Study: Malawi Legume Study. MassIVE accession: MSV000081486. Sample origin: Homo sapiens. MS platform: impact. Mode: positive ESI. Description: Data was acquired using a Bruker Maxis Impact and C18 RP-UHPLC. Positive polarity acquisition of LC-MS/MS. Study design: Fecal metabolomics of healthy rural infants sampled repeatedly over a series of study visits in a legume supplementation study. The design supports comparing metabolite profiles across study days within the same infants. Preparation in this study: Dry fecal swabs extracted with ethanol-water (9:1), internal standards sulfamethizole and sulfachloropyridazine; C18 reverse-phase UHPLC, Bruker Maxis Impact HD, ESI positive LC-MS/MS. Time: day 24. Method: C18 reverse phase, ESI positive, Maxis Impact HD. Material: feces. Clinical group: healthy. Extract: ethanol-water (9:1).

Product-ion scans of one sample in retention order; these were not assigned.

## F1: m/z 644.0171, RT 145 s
196.8006 = 7
197.0164 = 7
213.1281 = 6
227.1107 = 6
248.9752 = 6
263.9415 = 6
303.0602 = 5
311.9951 = 6
336.9640 = 8
348.1220 = 6
393.9879 = 7
414.1333 = 6
445.1205 = 6
451.1217 = 8
453.0824 = 6
470.0588 = 5
542.0161 = 8
641.0089 = 17
641.4561 = 6
641.5112 = 8
642.3110 = 9
644.0092 = 100

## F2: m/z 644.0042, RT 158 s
147.0442 = 7
170.0804 = 10
202.0765 = 8
295.2203 = 6
330.1518 = 8
337.1165 = 6
341.1068 = 9
352.0304 = 7
459.3275 = 10
483.9278 = 7
489.5781 = 7
508.6535 = 7
510.1816 = 9
527.1243 = 7
537.9551 = 11
600.3613 = 9
622.0308 = 9
641.0225 = 9
641.4974 = 7
642.0285 = 7
642.2690 = 7
644.0139 = 100

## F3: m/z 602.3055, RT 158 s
119.0406 = 5
147.0444 = 6
149.0603 = 9
150.0886 = 5
180.1072 = 5
206.1195 = 5
207.1239 = 7
216.1232 = 5
234.1299 = 7
237.1565 = 5
277.1897 = 9
384.2332 = 10
386.4184 = 5
424.2232 = 5
467.8691 = 5
518.2706 = 10
519.2604 = 7
548.2784 = 7
549.2858 = 5
566.3004 = 6
584.2916 = 7
602.3083 = 100

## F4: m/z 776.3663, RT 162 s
206.1190 = 12
271.9464 = 6
289.1393 = 6
295.0310 = 7
315.1972 = 7
328.0352 = 9
330.9738 = 6
359.0374 = 8
404.1254 = 7
419.0848 = 7
424.0359 = 8
439.9449 = 7
440.2504 = 11
462.2381 = 100
463.2409 = 47
464.2365 = 12
477.1153 = 8
504.5322 = 7
544.5537 = 7
605.6385 = 8
623.0342 = 7
633.2891 = 8

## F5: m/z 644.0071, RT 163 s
136.0694 = 10
145.0461 = 8
166.8590 = 11
222.9661 = 10
244.1321 = 7
260.1482 = 9
266.3152 = 9
278.0590 = 8
323.9532 = 8
341.0190 = 8
368.9502 = 15
398.9265 = 11
416.9707 = 8
476.9881 = 7
483.9134 = 7
491.2088 = 8
520.3998 = 7
622.0371 = 10
641.0128 = 9
641.5110 = 8
642.3791 = 10
644.0114 = 100

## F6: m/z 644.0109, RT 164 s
82.9441 = 9
102.0542 = 7
179.0826 = 7
196.9626 = 7
246.0659 = 7
272.1349 = 10
278.9905 = 9
300.0354 = 10
310.1755 = 7
319.1175 = 9
321.1231 = 8
337.0827 = 7
355.1117 = 12
377.3007 = 7
409.4539 = 7
417.1349 = 8
435.9851 = 7
456.1331 = 7
466.7471 = 7
475.1576 = 7
641.0093 = 11
644.0114 = 100

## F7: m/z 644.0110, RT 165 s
153.0799 = 8
193.0824 = 7
259.1193 = 9
309.1534 = 8
310.8121 = 15
326.0681 = 11
338.9561 = 7
389.9781 = 7
410.0663 = 11
414.1845 = 12
426.1466 = 9
485.7174 = 7
495.5283 = 9
496.9052 = 13
501.2187 = 8
559.0332 = 7
560.9412 = 9
596.7953 = 8
601.7108 = 9
641.3549 = 14
642.3757 = 10
644.0094 = 100

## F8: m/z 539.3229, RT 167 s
100.0745 = 7
147.0427 = 21
171.1462 = 14
197.0131 = 4
206.1188 = 16
235.1579 = 7
236.0780 = 4
242.1069 = 4
245.1548 = 6
253.9758 = 4
275.1730 = 4
277.1873 = 13
278.1950 = 5
302.8883 = 5
313.1698 = 4
332.9325 = 4
375.2779 = 6
393.2880 = 9
439.2054 = 4
465.2358 = 4
537.7836 = 5
539.3251 = 100

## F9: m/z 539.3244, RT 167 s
100.0744 = 5
147.0452 = 12
148.0453 = 6
171.0078 = 3
171.1499 = 9
189.0505 = 2
206.1185 = 9
208.1341 = 3
259.0813 = 2
274.0256 = 3
277.1968 = 10
375.0984 = 3
375.2668 = 2
381.0574 = 3
393.2908 = 5
419.4880 = 3
471.1952 = 3
473.9378 = 3
494.3172 = 2
495.2081 = 3
537.3010 = 3
539.3233 = 100

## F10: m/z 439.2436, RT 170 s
130.1399 = 8
147.0457 = 100
149.0068 = 8
203.1171 = 10
204.0673 = 9
204.1008 = 38
213.1614 = 8
218.1165 = 10
258.1582 = 9
274.1922 = 11
276.2135 = 10
292.2018 = 82
319.1402 = 8
320.1165 = 8
326.0137 = 8
366.1495 = 8
368.1615 = 10
409.6881 = 9
418.6749 = 8
422.2309 = 12
437.2214 = 25
439.2379 = 27

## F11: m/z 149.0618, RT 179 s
77.0382 = 5
104.0075 = 5
105.0325 = 18
130.0844 = 6
138.0428 = 6
145.0107 = 6
149.0596 = 100

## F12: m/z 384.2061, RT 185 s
160.0836 = 8
167.0765 = 10
187.0976 = 9
188.1002 = 6
195.1019 = 9
197.0751 = 10
197.1036 = 6
199.0378 = 6
201.1188 = 10
213.1151 = 6
215.1180 = 6
230.0879 = 8
259.1154 = 6
260.1282 = 100
261.1346 = 39
267.0859 = 7
281.1123 = 6
321.9030 = 7
340.0040 = 8
360.2484 = 7
377.1114 = 8
384.2062 = 70

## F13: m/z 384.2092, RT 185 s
119.0519 = 10
147.0475 = 10
150.0168 = 12
159.0050 = 13
169.0745 = 9
177.0197 = 9
185.0934 = 9
198.0582 = 11
201.1145 = 17
202.1325 = 12
217.0984 = 12
240.0266 = 14
243.1048 = 9
259.1226 = 13
260.1282 = 100
261.1300 = 24
265.9587 = 10
362.0676 = 12
367.0964 = 12
381.2527 = 10
382.1946 = 15
382.2280 = 15

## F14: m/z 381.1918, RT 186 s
135.1019 = 8
170.0920 = 12
177.0201 = 10
183.0976 = 9
188.0921 = 13
192.9413 = 8
215.1026 = 12
215.1237 = 10
224.1271 = 9
257.2287 = 13
259.0767 = 8
259.1298 = 31
260.1281 = 100
281.0784 = 9
318.2029 = 8
319.0044 = 8
347.1953 = 13
358.0696 = 8
373.1420 = 9
379.1505 = 8
379.1834 = 8
381.1914 = 24

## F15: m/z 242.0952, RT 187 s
85.0500 = 6
119.0941 = 6
137.0597 = 34
138.0625 = 5
155.0461 = 6
163.0591 = 7
174.0467 = 5
177.0252 = 8
178.9993 = 21
182.0654 = 4
187.0678 = 7
196.1469 = 7
208.0712 = 8
210.0441 = 8
212.0014 = 5
213.0472 = 7
215.0220 = 8
221.0960 = 6
229.0902 = 11
230.0912 = 5
232.0742 = 5
242.0925 = 100

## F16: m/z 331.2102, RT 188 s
105.0319 = 9
109.1006 = 4
128.0764 = 4
131.1023 = 4
149.0593 = 53
150.0577 = 5
169.0881 = 5
197.1285 = 3
207.1181 = 4
208.1315 = 4
230.0782 = 4
238.1045 = 4
241.0788 = 4
258.0670 = 5
269.1065 = 3
269.1531 = 3
269.1956 = 5
273.0685 = 3
283.0591 = 4
313.2100 = 3
329.1880 = 9
331.2072 = 100

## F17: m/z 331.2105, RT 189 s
84.0428 = 2
101.0587 = 2
105.0319 = 5
114.0537 = 2
122.1081 = 2
123.0804 = 2
130.0250 = 3
145.1064 = 3
149.0356 = 4
149.0582 = 37
150.0662 = 5
158.0500 = 2
158.9873 = 3
164.9174 = 2
191.0294 = 2
242.0937 = 3
257.0989 = 3
270.1931 = 2
304.0968 = 2
306.9836 = 2
329.1919 = 11
331.2086 = 100

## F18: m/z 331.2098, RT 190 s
105.0305 = 2
120.0773 = 2
127.1089 = 2
128.9980 = 2
141.0244 = 2
149.0590 = 37
150.0658 = 3
188.1172 = 2
209.0445 = 2
215.1420 = 3
239.0031 = 2
257.1062 = 2
263.0760 = 2
278.9788 = 2
280.0700 = 2
296.9173 = 2
305.1492 = 2
307.1665 = 3
308.3852 = 2
328.7935 = 2
329.1942 = 14
331.2090 = 100

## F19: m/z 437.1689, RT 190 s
122.0388 = 9
181.0468 = 8
187.1597 = 10
207.1155 = 14
219.0311 = 11
220.9139 = 8
250.0624 = 12
254.1400 = 8
263.0377 = 8
293.0804 = 8
318.0467 = 14
348.0930 = 11
349.0693 = 15
373.0487 = 9
376.1365 = 8
378.0573 = 13
378.1012 = 90
379.0982 = 17
420.1486 = 57
421.1462 = 12
435.1951 = 9
437.1754 = 100

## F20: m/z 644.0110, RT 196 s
120.0882 = 9
197.1333 = 8
298.8896 = 10
331.2194 = 8
342.0861 = 11
344.0221 = 11
348.9024 = 9
351.0921 = 9
353.0207 = 8
421.0628 = 9
425.7715 = 8
426.0387 = 8
428.9388 = 8
449.0205 = 10
475.6981 = 8
532.5582 = 9
535.6895 = 10
540.0284 = 9
613.0225 = 9
639.9629 = 8
642.2831 = 15
644.0117 = 100

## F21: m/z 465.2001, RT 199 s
89.0612 = 9
123.1174 = 9
136.0097 = 10
149.0887 = 10
157.0179 = 10
167.0752 = 8
175.1209 = 8
196.0249 = 8
216.0030 = 10
244.0926 = 8
267.1606 = 9
270.1381 = 10
284.1489 = 11
285.1570 = 12
365.1670 = 9
373.6708 = 12
381.7434 = 8
416.1527 = 8
422.5153 = 15
451.6556 = 9
456.2397 = 8
465.2055 = 100

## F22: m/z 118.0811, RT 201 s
117.0627 = 3
117.8490 = 3
118.0860 = 100
118.1242 = 5

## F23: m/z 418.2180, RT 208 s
91.0368 = 9
116.0022 = 9
126.0789 = 11
140.0685 = 11
146.0640 = 10
214.0511 = 10
217.1024 = 15
229.0399 = 13
233.1048 = 12
234.1152 = 15
279.0927 = 9
287.1458 = 10
294.1399 = 100
295.1431 = 16
297.0364 = 10
310.0324 = 12
347.1645 = 9
364.3388 = 10
371.0909 = 9
416.1993 = 22
416.3029 = 37
418.2118 = 36

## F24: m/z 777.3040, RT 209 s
141.0516 = 9
166.0876 = 9
209.0907 = 9
299.1424 = 15
302.9706 = 9
350.1221 = 9
366.3991 = 9
430.0321 = 8
433.1698 = 8
452.1129 = 10
458.1322 = 9
462.9324 = 9
463.1196 = 12
463.1888 = 100
464.1910 = 26
471.0284 = 17
589.0164 = 9
622.9599 = 9
651.4039 = 11
670.5753 = 13
709.6563 = 10
747.2079 = 9

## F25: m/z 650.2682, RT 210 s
147.0442 = 9
161.0947 = 17
205.0538 = 9
234.1368 = 9
255.2110 = 18
260.2166 = 15
283.1274 = 9
337.1045 = 100
341.1902 = 9
349.1023 = 10
412.3222 = 14
416.1151 = 9
443.3110 = 10
466.1184 = 9
472.3454 = 10
492.2747 = 14
515.2141 = 13
570.3061 = 19
571.3044 = 9
619.1404 = 10
636.2175 = 11
650.2719 = 16

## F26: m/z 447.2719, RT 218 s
92.0558 = 9
129.1314 = 9
222.1076 = 10
255.1083 = 9
289.8740 = 9
331.2115 = 9
334.9195 = 10
352.7822 = 11
376.6797 = 9
379.0125 = 10
411.2673 = 12
416.8506 = 11
423.0609 = 14
429.2595 = 9
429.3161 = 10
429.9886 = 11
430.3337 = 41
431.3271 = 13
437.2518 = 11
445.0253 = 9
445.2360 = 14
447.2714 = 100

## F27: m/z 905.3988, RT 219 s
238.7642 = 14
281.1778 = 6
295.1155 = 8
403.1198 = 8
434.0796 = 7
482.7640 = 6
514.1994 = 6
553.1337 = 8
559.0151 = 7
559.6666 = 8
561.2441 = 6
571.9426 = 8
585.9839 = 6
622.0302 = 11
625.7358 = 8
682.3212 = 10
720.9833 = 7
881.8703 = 7
889.3405 = 7
890.4343 = 7
890.8495 = 8
905.3859 = 100

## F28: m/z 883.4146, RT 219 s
191.9206 = 8
202.0556 = 10
235.0640 = 8
280.0696 = 11
315.1446 = 8
323.0889 = 100
394.1694 = 9
422.1635 = 10
439.0299 = 10
439.1894 = 60
475.2671 = 8
485.5562 = 9
493.1985 = 12
549.7874 = 8
565.0231 = 8
617.2551 = 33
618.2463 = 26
619.2485 = 9
672.1149 = 9
707.1568 = 9
870.8161 = 8
883.4122 = 43

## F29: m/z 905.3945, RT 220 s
156.0148 = 9
263.1380 = 12
409.1501 = 9
415.8801 = 9
422.5174 = 9
467.4538 = 10
468.4569 = 11
493.0145 = 9
531.2296 = 11
583.8283 = 9
593.5834 = 13
623.5463 = 10
634.1074 = 10
648.7993 = 9
679.2424 = 9
704.7817 = 13
729.0991 = 9
762.7813 = 9
784.6438 = 9
805.2963 = 9
903.3933 = 24
905.3995 = 100

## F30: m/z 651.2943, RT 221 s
75.0447 = 9
201.0581 = 26
209.0636 = 10
271.1968 = 9
292.0776 = 14
301.1945 = 11
320.0694 = 13
325.1550 = 9
335.0893 = 11
336.0952 = 13
337.1022 = 100
338.1108 = 30
355.1223 = 12
367.1210 = 62
368.1225 = 17
377.0581 = 10
385.1244 = 15
386.1282 = 27
510.2060 = 11
601.7969 = 9
622.5590 = 10
651.2902 = 43

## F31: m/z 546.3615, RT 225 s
110.0689 = 9
156.0753 = 34
184.0673 = 11
221.0205 = 9
232.0467 = 9
241.0126 = 10
281.2293 = 11
291.2181 = 9
292.1060 = 9
337.1068 = 15
397.1883 = 9
426.2952 = 9
457.5395 = 9
466.7184 = 10
492.3259 = 13
510.3331 = 23
525.9906 = 11
526.1747 = 13
528.3400 = 21
530.5977 = 9
544.0541 = 9
546.3554 = 100

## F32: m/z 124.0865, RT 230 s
100.9400 = 7
124.0873 = 100

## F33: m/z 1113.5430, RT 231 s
86.0965 = 5
207.0654 = 4
217.0320 = 4
236.9133 = 4
238.1432 = 4
343.1004 = 4
347.0981 = 14
349.1531 = 4
352.0283 = 4
431.1093 = 6
443.1220 = 7
461.1133 = 5
508.0214 = 4
523.1353 = 25
524.0897 = 4
524.1366 = 8
541.0756 = 4
541.1477 = 4
556.2778 = 4
726.5801 = 4
791.4261 = 4
1113.5502 = 100

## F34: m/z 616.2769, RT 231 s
212.9142 = 36
241.9405 = 43
243.9415 = 71
244.9214 = 35
245.9384 = 58
246.9205 = 78
247.9366 = 40
248.9180 = 56
274.9302 = 100
287.9493 = 88
289.9420 = 61
290.9263 = 38
329.9648 = 58
331.9552 = 51
349.9641 = 45
351.9586 = 90
413.9742 = 45
455.9838 = 45
477.9911 = 53
540.0115 = 96
558.0086 = 73
616.2765 = 39

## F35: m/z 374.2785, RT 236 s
107.0857 = 4
119.0844 = 7
133.1004 = 7
145.1018 = 8
147.1160 = 4
159.1155 = 7
161.1298 = 4
171.1177 = 5
173.1337 = 4
185.1335 = 6
199.1500 = 5
211.1475 = 4
213.1638 = 9
227.1809 = 4
241.1958 = 5
245.1558 = 5
247.1673 = 5
337.2525 = 7
355.2632 = 100
356.2664 = 38
357.2713 = 5
374.2768 = 10

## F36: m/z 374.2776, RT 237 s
105.0686 = 4
119.0857 = 4
131.0851 = 3
145.1008 = 6
147.1157 = 8
157.1030 = 3
159.1171 = 5
161.1284 = 3
173.1346 = 3
185.1326 = 5
199.1455 = 3
201.1643 = 4
213.1652 = 8
214.1673 = 3
245.1552 = 4
247.1692 = 5
259.1700 = 4
337.2527 = 9
355.2640 = 100
356.2654 = 38
357.2670 = 3
374.2768 = 8

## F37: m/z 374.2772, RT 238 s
121.1032 = 5
145.1007 = 8
147.1110 = 4
149.0978 = 4
149.1338 = 4
157.1047 = 6
159.1187 = 9
173.1316 = 5
187.1547 = 4
195.1356 = 4
199.1476 = 4
201.1648 = 4
213.1634 = 6
227.1452 = 5
241.1962 = 5
261.1880 = 6
301.2163 = 5
337.2604 = 7
355.2621 = 100
356.2668 = 28
357.2667 = 9
374.2824 = 13

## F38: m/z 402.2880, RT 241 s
93.0690 = 11
107.0856 = 10
144.0971 = 8
150.0921 = 9
155.1345 = 12
156.0760 = 11
163.1450 = 9
165.0738 = 10
169.0750 = 8
197.0798 = 14
215.0083 = 10
220.0245 = 10
241.1775 = 14
244.0499 = 10
262.0913 = 11
271.1538 = 11
273.1318 = 8
284.1104 = 9
319.1913 = 12
382.1807 = 9
382.8595 = 9
402.2831 = 100

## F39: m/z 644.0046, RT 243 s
107.0869 = 13
134.0629 = 8
213.1653 = 13
235.0658 = 10
251.1289 = 9
271.1295 = 9
273.1555 = 10
326.0561 = 12
341.9738 = 9
342.1611 = 12
351.2211 = 9
373.0770 = 12
502.7210 = 12
513.2010 = 11
528.5685 = 11
564.7373 = 12
571.0244 = 11
577.0459 = 12
595.3460 = 9
629.4393 = 10
642.2759 = 10
644.0102 = 100

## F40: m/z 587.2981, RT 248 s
164.0704 = 4
180.1014 = 6
211.1236 = 5
225.1390 = 3
269.1278 = 2
299.1483 = 3
333.1837 = 4
343.1654 = 100
344.1726 = 22
345.1865 = 4
346.1985 = 5
392.1997 = 3
406.2150 = 2
427.2126 = 2
447.2063 = 3
462.1995 = 5
463.2085 = 7
464.2196 = 16
465.2302 = 11
466.2299 = 6
544.9505 = 2
558.0087 = 2

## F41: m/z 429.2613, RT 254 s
84.0819 = 2
96.0393 = 2
125.8856 = 2
147.1202 = 3
197.1246 = 2
199.1415 = 2
201.1277 = 2
228.0606 = 2
248.0233 = 3
273.2141 = 3
325.2561 = 2
351.1947 = 2
353.2571 = 4
372.2548 = 3
377.2943 = 2
383.0908 = 3
400.2512 = 3
408.7555 = 3
417.7586 = 3
426.7545 = 2
427.2143 = 5
429.2628 = 100

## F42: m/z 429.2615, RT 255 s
121.0618 = 2
131.0856 = 2
136.0882 = 2
167.0696 = 3
172.1119 = 2
181.1221 = 2
200.1667 = 2
265.1099 = 2
273.1086 = 2
283.1087 = 3
285.1220 = 2
296.1951 = 2
310.1708 = 2
326.2010 = 2
342.1073 = 2
365.0509 = 2
367.1603 = 2
380.6924 = 2
384.1363 = 2
414.8717 = 2
427.3371 = 3
429.2600 = 100

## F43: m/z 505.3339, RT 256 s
128.0720 = 1
133.1034 = 2
159.0748 = 1
177.1266 = 2
196.9719 = 1
228.9105 = 1
252.9738 = 2
259.1611 = 2
289.9579 = 1
301.1041 = 1
366.1858 = 2
389.2466 = 2
399.6545 = 1
405.1694 = 1
417.0471 = 1
427.3332 = 2
438.0245 = 1
438.1561 = 2
457.0109 = 1
471.1638 = 2
485.2243 = 1
505.3341 = 100

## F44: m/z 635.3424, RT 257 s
162.0876 = 6
180.1001 = 49
206.1179 = 18
222.1125 = 95
223.1152 = 11
285.1599 = 8
301.1557 = 6
324.1677 = 6
325.1520 = 9
337.1062 = 8
343.1692 = 19
344.1769 = 11
345.1822 = 68
346.1727 = 5
347.1977 = 100
348.1995 = 16
372.1431 = 5
398.0406 = 5
421.0638 = 5
430.1747 = 5
468.2739 = 7
494.1914 = 5

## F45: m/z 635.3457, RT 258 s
136.0786 = 7
162.0925 = 10
180.1024 = 32
206.1171 = 18
212.0923 = 6
222.1135 = 76
223.1123 = 10
283.1428 = 5
285.1570 = 16
343.1684 = 9
344.1711 = 11
345.1158 = 7
345.1823 = 95
346.1861 = 19
347.1969 = 100
348.2012 = 22
468.2455 = 11
469.2259 = 7
478.1954 = 5
492.2520 = 6
520.6038 = 6
633.3289 = 6

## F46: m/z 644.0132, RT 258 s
133.0927 = 14
133.1093 = 11
147.0442 = 10
172.9992 = 9
231.0620 = 11
241.1798 = 12
251.1481 = 10
278.2961 = 14
397.2557 = 11
439.0493 = 10
455.8429 = 9
467.0494 = 9
467.1565 = 9
484.2726 = 10
518.1584 = 10
562.0518 = 9
578.1239 = 14
585.7817 = 10
604.9769 = 9
610.7505 = 11
621.9378 = 13
644.0088 = 100

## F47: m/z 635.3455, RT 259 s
157.1039 = 6
162.0933 = 7
180.1039 = 20
206.1135 = 19
207.0792 = 6
207.1214 = 8
222.1134 = 100
223.1158 = 14
285.1631 = 6
291.1321 = 6
343.1625 = 14
344.1680 = 24
345.1820 = 25
346.1848 = 7
347.1945 = 61
348.1966 = 10
359.1507 = 9
381.0459 = 6
383.1185 = 7
387.1934 = 10
511.2648 = 6
544.2689 = 6

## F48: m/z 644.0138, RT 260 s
99.0790 = 9
141.0008 = 14
192.1089 = 12
236.9128 = 10
244.1183 = 9
293.0065 = 9
319.1683 = 12
343.1031 = 10
344.1490 = 10
369.1952 = 11
399.3214 = 11
433.1940 = 9
447.2065 = 8
464.0638 = 10
505.1454 = 9
518.2548 = 13
542.5975 = 10
551.2377 = 10
570.9125 = 10
571.3904 = 11
575.3746 = 8
644.0071 = 100

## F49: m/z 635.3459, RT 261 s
140.9973 = 11
180.1018 = 60
194.0779 = 12
206.1186 = 14
208.0952 = 17
222.1133 = 100
223.1194 = 18
239.1474 = 12
251.1643 = 12
268.0706 = 16
274.9909 = 14
283.1397 = 12
285.1594 = 20
344.1710 = 25
345.1846 = 83
346.1886 = 22
347.1936 = 44
348.1939 = 17
357.1539 = 11
482.0820 = 15
508.7325 = 11
615.0221 = 11

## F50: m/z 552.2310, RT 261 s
110.1065 = 13
137.0978 = 12
199.0652 = 10
242.1492 = 12
263.1394 = 13
285.0687 = 12
329.2679 = 11
337.1040 = 13
337.1693 = 11
339.0828 = 11
346.1283 = 11
395.2327 = 30
397.2744 = 11
413.2335 = 46
414.2372 = 14
449.2641 = 20
451.2996 = 13
493.1949 = 22
511.1984 = 31
529.2141 = 100
530.2189 = 45
531.2050 = 15

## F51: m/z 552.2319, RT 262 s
163.1488 = 17
175.1551 = 10
285.9922 = 10
314.0191 = 10
323.1415 = 10
331.0473 = 14
395.2277 = 35
413.1703 = 10
413.2360 = 76
414.2401 = 29
431.2563 = 13
493.1938 = 15
493.6915 = 12
494.2073 = 10
494.2758 = 12
511.0204 = 10
511.2024 = 54
512.2073 = 22
514.3809 = 10
529.2133 = 100
530.2440 = 15
531.0675 = 12

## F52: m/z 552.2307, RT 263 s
119.0097 = 9
161.1309 = 14
233.0872 = 11
235.1647 = 12
249.0779 = 11
257.2231 = 11
321.1388 = 12
361.0662 = 22
395.2332 = 17
413.2372 = 59
414.2384 = 21
431.2465 = 26
432.2538 = 13
435.1787 = 12
493.1985 = 28
494.2062 = 15
496.1773 = 10
511.2075 = 30
512.2127 = 15
529.2149 = 100
530.2133 = 25
552.2318 = 11

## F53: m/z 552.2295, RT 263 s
217.0532 = 11
254.9878 = 14
320.2697 = 15
328.9209 = 13
337.1134 = 11
395.2221 = 32
411.2166 = 11
413.2362 = 74
414.2374 = 44
431.2451 = 27
493.1923 = 39
494.1924 = 15
511.1974 = 47
511.4831 = 12
512.2056 = 26
517.2472 = 12
529.2139 = 100
530.2224 = 42
531.1757 = 12
531.2090 = 20
531.2532 = 12
545.0112 = 11

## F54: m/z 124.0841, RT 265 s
81.0324 = 76
81.0444 = 71
84.9583 = 66
102.9688 = 100

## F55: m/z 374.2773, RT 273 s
133.1006 = 3
145.1009 = 5
147.1167 = 3
157.1013 = 3
159.1170 = 5
171.1171 = 3
185.1328 = 4
199.1480 = 5
213.1641 = 6
227.1436 = 3
227.1798 = 4
239.1796 = 9
245.1537 = 7
247.1702 = 3
254.2030 = 6
255.2099 = 3
273.1835 = 3
337.2527 = 6
355.2637 = 100
356.2668 = 31
357.2709 = 4
374.2779 = 11

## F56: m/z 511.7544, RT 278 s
107.0881 = 5
121.1027 = 6
135.1158 = 5
187.1481 = 5
189.1623 = 7
201.0067 = 5
203.0203 = 9
215.1820 = 5
260.0298 = 5
279.0368 = 19
293.0118 = 5
353.0295 = 7
425.0889 = 6
481.0900 = 15
491.7481 = 9
492.2556 = 6
498.2847 = 5
500.2459 = 100
500.7467 = 74
501.7414 = 9
502.2589 = 6
511.7586 = 12

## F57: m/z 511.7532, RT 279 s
147.1166 = 8
170.9944 = 6
185.0152 = 14
186.0323 = 8
188.2301 = 7
199.1479 = 9
219.0170 = 7
261.0402 = 7
279.0362 = 18
297.0509 = 8
335.0215 = 10
355.2651 = 16
410.8534 = 7
481.0908 = 15
482.0923 = 7
488.2662 = 9
490.9586 = 7
491.2292 = 14
500.2461 = 100
500.7503 = 76
501.2520 = 22
501.7461 = 10

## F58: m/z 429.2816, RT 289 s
76.0379 = 10
136.0863 = 9
158.0854 = 8
172.1204 = 11
180.0935 = 10
195.0813 = 8
197.1304 = 11
199.1594 = 10
222.0884 = 11
254.0669 = 10
270.1034 = 8
282.1888 = 8
297.1996 = 11
297.7673 = 12
325.2289 = 9
332.2283 = 10
359.2756 = 11
365.9745 = 10
377.3678 = 18
413.3014 = 36
427.2842 = 9
429.2823 = 100

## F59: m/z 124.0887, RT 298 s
102.9678 = 5
106.0604 = 4
107.0545 = 4
124.0872 = 100

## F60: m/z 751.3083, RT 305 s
124.9920 = 8
142.9366 = 7
171.0413 = 7
181.0949 = 8
227.0350 = 7
277.1163 = 7
299.1369 = 11
329.9429 = 8
337.1788 = 10
347.1842 = 12
382.9969 = 7
393.0074 = 8
437.1937 = 100
438.1980 = 18
439.2075 = 8
476.8985 = 11
499.1352 = 8
560.1826 = 9
658.9722 = 10
700.0146 = 7
703.0141 = 11
726.8976 = 9

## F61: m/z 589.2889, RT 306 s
84.0854 = 7
166.0849 = 8
180.1006 = 10
238.1465 = 7
253.9050 = 6
285.2370 = 7
301.1263 = 6
301.1598 = 8
316.1728 = 6
337.1044 = 12
343.1657 = 100
344.1710 = 26
345.1730 = 9
445.2004 = 6
445.7335 = 6
463.2056 = 8
464.2142 = 9
465.2228 = 9
466.2353 = 16
471.1574 = 6
477.9000 = 8
587.2946 = 12

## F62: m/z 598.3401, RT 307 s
146.0553 = 7
149.0945 = 8
159.0094 = 6
159.1183 = 7
162.0563 = 29
163.0560 = 9
176.1319 = 8
191.0627 = 7
208.0193 = 6
208.0603 = 100
209.0618 = 27
213.1721 = 8
235.1702 = 8
271.1178 = 7
299.1516 = 6
302.0528 = 7
355.2648 = 38
356.2213 = 6
356.2622 = 10
406.9819 = 6
421.0038 = 6
534.5322 = 8

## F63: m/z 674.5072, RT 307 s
129.1021 = 24
161.0402 = 21
178.9063 = 18
179.0175 = 30
181.0818 = 20
183.1221 = 26
196.9838 = 28
214.1394 = 22
245.2256 = 27
284.1442 = 23
291.2115 = 20
307.1541 = 22
365.1358 = 42
394.2292 = 22
415.0104 = 25
433.3073 = 20
460.8835 = 19
465.3457 = 22
505.9725 = 19
609.0909 = 22
631.0585 = 19
674.4983 = 100
